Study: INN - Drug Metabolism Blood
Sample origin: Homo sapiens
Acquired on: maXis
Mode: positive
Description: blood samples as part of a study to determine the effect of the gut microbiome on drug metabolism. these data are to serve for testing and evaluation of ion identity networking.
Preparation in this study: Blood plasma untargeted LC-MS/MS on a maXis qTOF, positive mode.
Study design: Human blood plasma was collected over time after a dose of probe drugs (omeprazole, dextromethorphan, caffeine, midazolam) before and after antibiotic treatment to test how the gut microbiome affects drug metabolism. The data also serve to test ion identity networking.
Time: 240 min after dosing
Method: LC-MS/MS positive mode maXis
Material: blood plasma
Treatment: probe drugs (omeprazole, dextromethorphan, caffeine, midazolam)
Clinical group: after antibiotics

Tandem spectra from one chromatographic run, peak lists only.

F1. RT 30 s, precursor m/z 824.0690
strong (>30%): 644.0114
medium (5-30%): 203.0506 315.0760 318.0871 606.9716 645.0134 686.5203 692.1572 706.7374 770.9614

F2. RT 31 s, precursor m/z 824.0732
strong (>30%): 644.0142
medium (5-30%): 203.0570 316.1393 543.0059 552.9318 645.0017 645.1201 647.9923 660.9939 676.9636

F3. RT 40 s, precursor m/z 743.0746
strong (>30%): 644.0068
medium (5-30%): 122.0578 345.9881 570.9310 602.0188 606.8285 610.1055 626.8957 634.4147 645.0158

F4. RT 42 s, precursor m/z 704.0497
strong (>30%): 644.0109
medium (5-30%): 589.4811 645.0079 646.0294
weak (<5%): 82.9431 84.0808 531.9630 604.3923 646.0776 691.9685

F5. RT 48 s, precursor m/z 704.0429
strong (>30%): 644.0094
medium (5-30%): 645.0089
weak (<5%): 85.0774 288.8671 373.9636 528.7599 539.9465 548.7881 586.9880 647.0075

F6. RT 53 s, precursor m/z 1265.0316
strong (>30%): 644.0057
medium (5-30%): 385.2384 642.9047 857.2413 860.3221 880.2698 911.7325 927.9222 955.5909 1102.8071

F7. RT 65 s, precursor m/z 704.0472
strong (>30%): 644.0100 645.0105
medium (5-30%): 84.0797 602.0172 646.0138
weak (<5%): 370.0113 582.0237 622.6171 643.0724 643.9120

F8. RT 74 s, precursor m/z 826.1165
strong (>30%): 622.0294
medium (5-30%): 189.0771 205.0977 206.1028 524.7584 623.0380 644.0070 645.0056 700.8132 760.2911

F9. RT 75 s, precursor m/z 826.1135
strong (>30%): 622.0308
medium (5-30%): 188.0659 189.0739 205.0965 249.0730 623.0458 644.0145 646.0137 710.0314 734.3311

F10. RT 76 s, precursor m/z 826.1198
strong (>30%): 205.1000 622.0267
medium (5-30%): 188.0742 203.0436 206.1016 503.9173 540.0049 623.0280 644.0120
weak (<5%): 207.9581

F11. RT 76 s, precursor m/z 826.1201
strong (>30%): 205.1012 622.0284
medium (5-30%): 188.0775 206.1037 623.0349
weak (<5%): 165.0389 203.0580 325.9524 372.9452 644.0129

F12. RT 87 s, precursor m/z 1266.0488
strong (>30%): 644.0121
medium (5-30%): 643.8082 645.0145 646.0063 804.8459 834.6607 887.3670 1035.7788 1109.7395 1161.7821

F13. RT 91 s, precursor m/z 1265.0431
strong (>30%): 644.0068
medium (5-30%): 158.9724 643.1019 645.0278 876.7629 907.2731 979.9081 1032.7668 1098.7416 1220.1874

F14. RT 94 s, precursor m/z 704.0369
strong (>30%): 644.0116
medium (5-30%): 84.0786 645.0113 646.0269
weak (<5%): 175.0423 271.9713 518.8837 602.0207 649.9981 658.8702

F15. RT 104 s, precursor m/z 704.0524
strong (>30%): 644.0074
medium (5-30%): 124.0333 158.9618 353.9505 643.9468 644.1348 645.0098 649.2545
weak (<5%): 126.0779 685.9677

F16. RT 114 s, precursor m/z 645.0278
strong (>30%): 200.9570 229.9196 352.9191 464.8527 536.7846 586.8552 590.9083 595.8863 642.8637 643.4496

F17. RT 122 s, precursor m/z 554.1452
strong (>30%): 167.0955 214.0537
medium (5-30%): 165.0677 184.0929 195.0233 360.1113 363.0013 455.9873 482.0201 554.1486

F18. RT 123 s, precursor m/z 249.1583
strong (>30%): 249.1595
medium (5-30%): 120.0811 189.0727 190.1001 216.0669 219.9513 221.1652 230.1000

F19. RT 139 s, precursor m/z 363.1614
strong (>30%): 363.1624
medium (5-30%): 153.0269 160.0124 163.0060 164.0160 199.0627 305.1516 326.0752 353.0438 358.9865

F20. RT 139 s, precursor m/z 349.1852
strong (>30%): 349.1844
medium (5-30%): 199.0332 216.1054 226.9692 232.9815 244.9805 263.0026 268.8151 280.9902 304.0158

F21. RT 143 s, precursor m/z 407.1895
strong (>30%): 407.1901
medium (5-30%): 86.0963 235.9908 241.1535 245.1644 279.0472 285.1584 289.2035 349.1845 396.6764

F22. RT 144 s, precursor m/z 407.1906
strong (>30%): 407.1897
medium (5-30%): 86.0964 175.1191 183.1080 247.0936 270.0750 288.2003 344.8433 350.1775 360.9076

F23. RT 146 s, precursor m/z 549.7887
strong (>30%): 549.7866
medium (5-30%): 160.0958 296.1452 481.2746
weak (<5%): 159.0914 294.9645 324.1623 366.2492 369.2165 540.7847

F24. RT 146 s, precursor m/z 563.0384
strong (>30%): 293.0161
medium (5-30%): 156.0113 294.0228 295.0093 303.0477 423.1761
weak (<5%): 165.9875 382.8924 479.9474 509.2367

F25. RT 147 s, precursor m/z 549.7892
strong (>30%): 549.7906
medium (5-30%): 110.0696 159.0919 175.1218 296.1499 297.1480 324.1467 446.4825 455.4907 466.9246

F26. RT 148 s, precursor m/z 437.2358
strong (>30%): 437.2377
medium (5-30%): 120.0802 305.0686 321.9321 333.7436 345.9420 352.8653 376.2217 428.8640 435.1762

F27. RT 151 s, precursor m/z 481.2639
strong (>30%): 481.2607
medium (5-30%): 219.9209 292.9103 297.1174 307.1470 316.1291 374.9106 383.0446 395.1880 459.9162

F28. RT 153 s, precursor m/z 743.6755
strong (>30%): 743.6768
medium (5-30%): 327.0963 337.1537 451.1899 504.7693 680.3433 680.8330 731.9940 737.6697 738.3422

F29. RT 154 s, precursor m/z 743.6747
strong (>30%): 743.6725
medium (5-30%): 173.1317 204.0840 337.1487 382.1707 504.7677 578.2956 657.3671 719.3568 723.2622

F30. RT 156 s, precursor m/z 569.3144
strong (>30%): 569.3144
medium (5-30%): 509.2764
weak (<5%): 140.0841 149.0621 301.0646 310.8548 343.9774 401.0959 544.6248 548.3321

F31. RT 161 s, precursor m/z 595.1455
strong (>30%): 337.1408 339.1555 417.0961 513.1776
medium (5-30%): 321.1472 419.1097 468.2612 514.1801 515.1870 593.1196

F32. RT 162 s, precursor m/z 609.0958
strong (>30%): 433.0665 434.0744
medium (5-30%): 133.9652 335.1005 353.1395 435.0625 437.0650 451.0751 452.0714 544.9763

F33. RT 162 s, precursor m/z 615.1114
strong (>30%): 209.0540 439.0847 440.0837 535.1512 536.1639
medium (5-30%): 210.0610 437.0605 441.0929 537.1646 613.3249

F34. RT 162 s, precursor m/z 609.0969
strong (>30%): 433.0620
medium (5-30%): 203.0415 282.9933 286.9948 359.2359 434.0646 435.0967 451.0929 452.0723 475.7425

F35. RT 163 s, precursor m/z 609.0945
strong (>30%): 433.0625 434.0660 451.0731
medium (5-30%): 221.0515 268.9770 283.0026 435.0619 453.0566 546.3159 609.0935

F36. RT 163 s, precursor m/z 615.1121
strong (>30%): 439.0800 440.0855 535.1638
medium (5-30%): 199.0263 209.0566 232.9152 361.1385 441.1065 536.1561 536.1838

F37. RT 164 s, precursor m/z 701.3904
strong (>30%): 644.0154 701.3900
medium (5-30%): 185.0192 427.0680 546.5150 562.0245 640.9883 646.0096 660.9986 699.0649

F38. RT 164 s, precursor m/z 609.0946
strong (>30%): 433.0648 434.0656 451.0737 609.1005
medium (5-30%): 181.9949 203.0506 319.0178 435.0762 437.0702 452.0913

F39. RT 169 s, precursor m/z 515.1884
strong (>30%): 324.0692 339.1583 515.1857
medium (5-30%): 196.0759 203.0410 337.9137 338.1635 340.1442 342.0795 343.0893

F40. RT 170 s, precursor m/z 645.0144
strong (>30%): 412.2827 645.0216
medium (5-30%): 175.0368 270.1253 380.8403 411.9679 413.2914 430.2965 438.8912 539.1611

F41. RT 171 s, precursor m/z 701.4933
strong (>30%): 644.0134 701.4943
medium (5-30%): 264.9020 292.0988 296.0933 403.1056 424.0992 484.9301 680.0546 695.2959

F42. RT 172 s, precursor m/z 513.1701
strong (>30%): 337.1445
medium (5-30%): 122.0627 207.9569 246.9509 304.9541 336.1165 337.1034 338.1430 339.1475 367.6519

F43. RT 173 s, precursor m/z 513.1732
strong (>30%): 337.1438
medium (5-30%): 145.0428 161.1339 338.1446 339.1683 358.1747 404.1066 412.1989 432.9287 513.1718

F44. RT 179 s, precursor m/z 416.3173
strong (>30%): 416.3153
medium (5-30%): 299.1419
weak (<5%): 199.0246 211.1229 213.1688 226.0919 286.9341 327.9023 363.0906 408.2126

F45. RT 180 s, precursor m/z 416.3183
strong (>30%): 299.1417 416.3152
medium (5-30%): 175.0351 181.0900 271.1427 296.8578 300.1407 339.0775 351.0884 399.0837

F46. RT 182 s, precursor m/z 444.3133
strong (>30%): 444.3161
medium (5-30%): 225.1739 236.9602 271.1427 298.0775 299.1370 300.1348 356.4182 365.9359 394.4380

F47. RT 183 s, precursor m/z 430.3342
strong (>30%): 178.9671 234.0460 282.1836 328.8167 328.9734 328.9971 337.9887 396.8930 414.3315 428.3157

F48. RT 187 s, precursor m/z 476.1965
strong (>30%): 215.0699 300.1601 301.1635 476.1917
medium (5-30%): 112.0753 128.9517 142.9393 201.0574 216.0756 333.1314

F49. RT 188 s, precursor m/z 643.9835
strong (>30%): 238.1414 319.2463 337.2434 384.9511 400.2872 430.3020 466.3209 551.9418 602.0121 622.9576

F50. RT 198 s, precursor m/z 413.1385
strong (>30%): 142.9400
medium (5-30%): 159.1184 195.1003 225.1386 237.1937 244.9737 254.2009 340.9311 385.6593 413.1339

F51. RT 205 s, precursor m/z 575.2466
strong (>30%): 381.2073 399.2169 400.2222 575.2543
medium (5-30%): 363.2162 382.2075 383.2087 454.2969 456.2859 558.3077

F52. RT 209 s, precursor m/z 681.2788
strong (>30%): 299.1396 429.1680
medium (5-30%): 175.0325 270.0390 293.2850 300.1421 430.1759 477.7714 487.2785 677.2771

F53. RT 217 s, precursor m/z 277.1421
strong (>30%): 277.1427
medium (5-30%): 81.0657 130.0723 152.9534 166.9718

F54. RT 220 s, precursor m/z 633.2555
strong (>30%): 299.1398 633.2555
medium (5-30%): 255.1135 286.1295 300.1379 427.1543 429.1649 611.6365
weak (<5%): 327.0937 391.1294

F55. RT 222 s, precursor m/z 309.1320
strong (>30%): 309.1331
medium (5-30%): 162.9917 186.9172 235.9413 237.0967 253.1234 307.1913
weak (<5%): 141.9557 200.8542 293.0879

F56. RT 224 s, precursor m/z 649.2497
strong (>30%): 299.1406 300.1467 649.2529
medium (5-30%): 315.1254 316.1302 371.1521 411.1657 428.1625 429.1660 615.2645

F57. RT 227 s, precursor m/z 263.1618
strong (>30%): 263.1615
medium (5-30%): 80.9465 98.9728 118.8844 144.9765 149.0092 172.9728

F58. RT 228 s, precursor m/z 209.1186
strong (>30%): 209.1207
medium (5-30%): 84.9575 133.1125 137.0970 153.0520 185.0085 195.0684 207.0254
weak (<5%): 83.0809

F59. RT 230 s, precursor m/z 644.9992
strong (>30%): 226.0801 264.9838 394.8829 495.2929 526.9789 559.9846 563.3033 581.2502 581.9991 643.3169

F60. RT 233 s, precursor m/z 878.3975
strong (>30%): 308.1272
medium (5-30%): 309.1295 326.1377 593.2628 594.2656
weak (<5%): 310.1338 327.1415 595.2772

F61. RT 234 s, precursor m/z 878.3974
strong (>30%): 308.1270
medium (5-30%): 309.1317 326.1392 593.2630 594.2668
weak (<5%): 308.0593 310.1345 327.1395 595.2687

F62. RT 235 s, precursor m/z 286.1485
strong (>30%): 201.0549 286.1455
medium (5-30%): 135.0446 171.0431 202.0553
weak (<5%): 84.0811 86.0933 143.0469 173.0604 176.8951

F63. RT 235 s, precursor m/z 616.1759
strong (>30%): 616.1768
medium (5-30%): 267.9403 274.9354 287.1350 329.1844 331.9557 393.9686 443.3549 498.1536 558.0198

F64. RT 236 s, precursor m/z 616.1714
strong (>30%): 616.1735
medium (5-30%): 80.9504 268.9832 289.9462 333.9478 393.9720 475.9949 477.9867 558.1674 575.9770

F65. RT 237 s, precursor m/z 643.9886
strong (>30%): 230.8873 241.2850 312.0253 365.1539 485.0013 519.8012 521.4313 549.0140 585.0555 629.8492

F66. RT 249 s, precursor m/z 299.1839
strong (>30%): 299.1837
medium (5-30%): 235.1290 253.1791 254.1771 296.2254
weak (<5%): 123.1133 175.1338 215.1684 226.8878 230.9947

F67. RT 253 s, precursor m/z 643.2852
strong (>30%): 339.2912 643.2889
medium (5-30%): 283.0180 337.2744 398.8783 401.9491 523.1783 540.1208 640.3063 641.2787

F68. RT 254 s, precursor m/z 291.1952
strong (>30%): 291.1929
medium (5-30%): 129.0699 254.9333

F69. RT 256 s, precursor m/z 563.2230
strong (>30%): 387.1914 388.1931
medium (5-30%): 220.9989 563.2213
weak (<5%): 334.2752 358.8083 388.2367 413.1942 443.7853 553.8965

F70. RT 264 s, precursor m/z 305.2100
strong (>30%): 305.2098
medium (5-30%): 91.0550 212.2412 226.9738 262.1154

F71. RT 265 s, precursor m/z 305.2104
strong (>30%): 305.2082
medium (5-30%): 228.1283 229.0320 271.9570 277.1133 301.9304
weak (<5%): 289.1912

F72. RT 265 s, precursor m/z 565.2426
strong (>30%): 389.2072
medium (5-30%): 294.2176 390.2059 391.2177 452.2807 484.9466 511.5165 526.9581 563.4162 565.2399

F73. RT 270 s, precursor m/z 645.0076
strong (>30%): 234.0523 337.2006 403.2026 453.1360 461.0093 461.9988 511.1924 530.0416 537.0142 645.0038

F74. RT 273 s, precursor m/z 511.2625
strong (>30%): 511.2669
medium (5-30%): 93.0692 163.1107 198.1321 227.1434 342.1318 453.2966 472.9383 473.4663 509.3679

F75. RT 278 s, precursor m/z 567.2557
strong (>30%): 391.2206 392.2244
medium (5-30%): 277.0719 282.2925 305.0234 379.2088 424.0464 567.2585
weak (<5%): 132.0656 446.6819

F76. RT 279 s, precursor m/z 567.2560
strong (>30%): 391.2225
medium (5-30%): 159.1140 345.2467 355.1873 392.2286 399.1164 425.2404 453.4918 513.4135 567.2502

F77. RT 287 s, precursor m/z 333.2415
strong (>30%): 333.2430
medium (5-30%): 158.8912 317.2996 319.7212
weak (<5%): 205.1559 208.1082 261.1055 302.1002 310.9499 331.1362

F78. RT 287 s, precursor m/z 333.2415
strong (>30%): 333.2418
medium (5-30%): 118.9456 175.1481 240.2700 254.8783 287.1982 317.2808
weak (<5%): 245.1013 299.2424 309.8766

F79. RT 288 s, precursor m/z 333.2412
strong (>30%): 333.2415
medium (5-30%): 162.9081 171.0801 205.0784 230.1759 240.2797 318.0966
weak (<5%): 146.0238 291.1985 302.1165

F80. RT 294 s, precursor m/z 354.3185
strong (>30%): 313.2922 331.3049 354.3172
medium (5-30%): 99.0624 111.1173 131.0902 187.0378 285.2643 332.3178 352.2984

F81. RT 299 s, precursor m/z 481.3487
strong (>30%): 481.3502
medium (5-30%): 80.9463 81.0685 152.0690 339.2537 340.2508 343.2621 429.3264 465.3519 479.3167

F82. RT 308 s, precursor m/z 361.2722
strong (>30%): 361.2709
medium (5-30%): 181.1420 316.8707 325.1877 348.3871 359.2550 359.2923
weak (<5%): 249.1852 317.2557 345.2870

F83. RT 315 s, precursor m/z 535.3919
strong (>30%): 339.2502 501.3929 503.4097 533.3888
medium (5-30%): 308.0280 349.2759 373.2597 375.3525 388.2924 521.4315

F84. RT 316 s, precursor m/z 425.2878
strong (>30%): 425.2864
medium (5-30%): 149.1314 203.0939 216.0082 221.1900 265.1736 317.3211 369.3180 387.3219 405.3343

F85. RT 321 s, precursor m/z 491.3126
strong (>30%): 489.3527
medium (5-30%): 129.0728 193.1598 209.1152 211.1401 268.1500 279.2343 303.2206 373.3620 475.3783

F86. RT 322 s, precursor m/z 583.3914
strong (>30%): 291.2281 299.1372 361.2265 421.3595 483.0016 558.0192 565.3777 566.3903 581.1800 581.3667

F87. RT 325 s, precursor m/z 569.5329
strong (>30%): 569.5339
medium (5-30%): 310.3153 317.2589 340.2683 391.3521 405.3771 531.4374 566.5684 567.3173 567.3597

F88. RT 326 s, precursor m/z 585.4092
strong (>30%): 361.2309 585.4122
medium (5-30%): 263.2321 299.1372 362.2332 505.2737 527.3670 553.4520 583.2461 583.3979

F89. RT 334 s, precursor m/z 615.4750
strong (>30%): 264.2484 281.2457 299.2604 335.2519 337.2362 339.2533 544.6506 613.2664 613.4251
medium (5-30%): 577.3046

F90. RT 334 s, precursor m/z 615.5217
strong (>30%): 151.1131 253.2616 281.2491 282.2501 283.2636 299.2644 315.2660 337.2343 496.3438 613.4438

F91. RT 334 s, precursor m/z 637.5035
strong (>30%): 637.5027
medium (5-30%): 80.9470 311.2910 454.2451 471.3412 598.3682 605.2306 619.4110 634.4662 635.4894

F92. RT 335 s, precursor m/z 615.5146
strong (>30%): 245.2258 281.2487 296.2339 299.2582 337.2350 339.2491 613.4456
medium (5-30%): 168.1469 493.3092 612.4300

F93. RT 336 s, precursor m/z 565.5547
strong (>30%): 282.2823 299.3033 563.4285
medium (5-30%): 279.2361 281.2991 309.3283 310.3077 327.3399 339.2488 562.4224

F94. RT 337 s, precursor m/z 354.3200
strong (>30%): 131.0862 313.2953 331.3030 332.3101 354.3181
medium (5-30%): 113.0757 117.0723 129.0744 149.1046 295.2906

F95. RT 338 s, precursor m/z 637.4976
strong (>30%): 637.5040
medium (5-30%): 339.2513 380.2007 381.2926 572.3665 633.9155 634.4124 634.4761 635.4322 635.4894

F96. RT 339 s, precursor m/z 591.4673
strong (>30%): 279.2354 559.4780 588.5507 589.4391 591.4593
medium (5-30%): 169.1239 339.2477 391.3605 575.4594 577.4808

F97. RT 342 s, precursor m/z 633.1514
strong (>30%): 633.1522
medium (5-30%): 371.1015 372.1022
weak (<5%): 298.0838 299.0623 358.0646 373.1124 431.1028 446.1290 567.4260

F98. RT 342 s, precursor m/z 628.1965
strong (>30%): 223.0636 281.0513 299.0658 355.0703 371.1039 372.1040
medium (5-30%): 224.0663 297.0815 331.1080 356.0717

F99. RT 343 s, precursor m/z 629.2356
strong (>30%): 331.1041 343.1019 629.2330
medium (5-30%): 223.0646 332.1054 344.1072 355.0744 357.0708 358.0699 371.1070

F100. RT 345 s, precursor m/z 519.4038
strong (>30%): 239.1627 519.4039
medium (5-30%): 240.1605 257.1737 303.2317 377.2759 517.3869
weak (<5%): 149.0549 237.1480 501.3831
